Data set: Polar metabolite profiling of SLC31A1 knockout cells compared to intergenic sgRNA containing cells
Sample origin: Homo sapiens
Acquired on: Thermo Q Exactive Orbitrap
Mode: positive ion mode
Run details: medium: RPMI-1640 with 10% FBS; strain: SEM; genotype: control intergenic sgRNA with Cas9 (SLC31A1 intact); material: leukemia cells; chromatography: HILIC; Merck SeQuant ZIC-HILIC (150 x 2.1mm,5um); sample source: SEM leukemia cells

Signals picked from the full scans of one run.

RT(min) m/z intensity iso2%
8.82 165.080 4.8e5 -
8.82 88.060 2.5e5 -
8.82 165.031 2.3e5 -
8.82 169.133 1.1e5 -
8.82 160.181 1.0e5 -
8.84 117.076 5.3e5 -
8.84 133.073 5.0e5 -
8.84 117.082 3.4e5 -
8.84 146.165 3.1e5 -
8.84 233.056 2.9e5 -
8.84 414.064 2.5e5 -
8.84 100.055 2.1e5 -
8.84 82.052 2.0e5 -
8.84 138.066 1.5e5 -
8.84 305.084 1.4e5 -
8.84 440.061 1.3e5 -
8.84 178.059 1.1e5 -
8.84 89.055 1.0e5 -
8.86 157.074 4.9e5 -
8.86 84.044 3.2e5 -
8.86 231.047 3.1e5 -
8.86 157.170 1.4e5 -
8.86 93.045 1.2e5 -
8.86 331.002 1.1e5 -
8.88 284.106 6.5e5 -
8.88 167.092 4.4e5 -
8.88 361.087 4.1e5 -
8.88 258.087 4.0e5 -
8.88 89.068 1.8e5 -
8.88 250.111 1.7e5 -
8.88 102.071 1.6e5 -
8.90 74.096 9.3e5 -
8.90 71.073 3.0e5 -
8.90 221.018 2.3e5 -
8.90 225.050 1.8e5 -
8.90 196.064 1.5e5 -
8.90 166.062 1.3e5 -
8.90 166.094 1.2e5 -
8.92 215.066 1.1e6 -
8.92 133.074 8.7e5 -
8.92 135.095 6.7e5 -
8.92 294.109 6.4e5 -
8.92 432.143 4.5e5 -
8.92 114.066 4.3e5 -
8.92 175.072 3.8e5 -
8.92 255.058 3.3e5 -
8.92 186.087 2.4e5 -
8.92 240.099 2.1e5 -
8.92 118.050 1.6e5 -
8.92 208.154 1.6e5 -
8.92 71.072 1.4e5 -
8.92 153.051 1.2e5 -
8.92 179.037 1.2e5 -
8.93 259.107 1.1e6 -
8.93 296.065 3.9e5 -
8.93 400.243 3.1e5 -
8.93 343.153 2.2e5 -
8.93 118.066 2.0e5 -
8.93 165.113 1.8e5 -
8.93 226.993 1.8e5 -
8.93 290.268 1.7e5 -
8.93 270.110 1.6e5 -
8.93 120.044 1.5e5 -
8.93 150.027 1.4e5 -
8.95 133.063 5.7e5 -
8.95 390.059 4.5e5 -
8.95 98.984 4.3e5 -
8.95 399.048 1.0e5 -
8.97 405.209 5.3e5 -
8.97 198.040 2.4e5 -
8.97 290.134 2.3e5 -
8.97 357.063 1.6e5 -
8.97 101.017 1.6e5 -
8.97 100.076 1.2e5 -
8.99 275.087 2.2e5 -
8.99 305.067 1.7e5 -
8.99 165.081 1.7e5 -
8.99 323.077 1.1e5 -
9.01 363.070 9.0e5 -
9.01 212.105 4.1e5 -
9.01 357.118 2.7e5 -
9.01 379.043 2.3e5 -
9.01 93.059 2.1e5 -
9.01 149.044 2.1e5 -
9.01 230.078 1.7e5 -
9.01 537.098 1.5e5 -
9.01 217.107 1.3e5 -
9.01 397.040 1.1e5 -
9.03 358.114 7.7e5 -
9.03 132.026 4.1e5 -
9.03 250.092 3.7e5 -
9.03 385.051 3.4e5 -
9.03 217.129 3.1e5 -
9.03 131.082 2.7e5 -
9.03 379.029 2.3e5 -
9.03 170.096 2.2e5 -
9.03 134.045 2.2e5 -
9.03 212.013 2.1e5 -
9.03 312.092 1.8e5 -
9.03 258.225 1.6e5 -
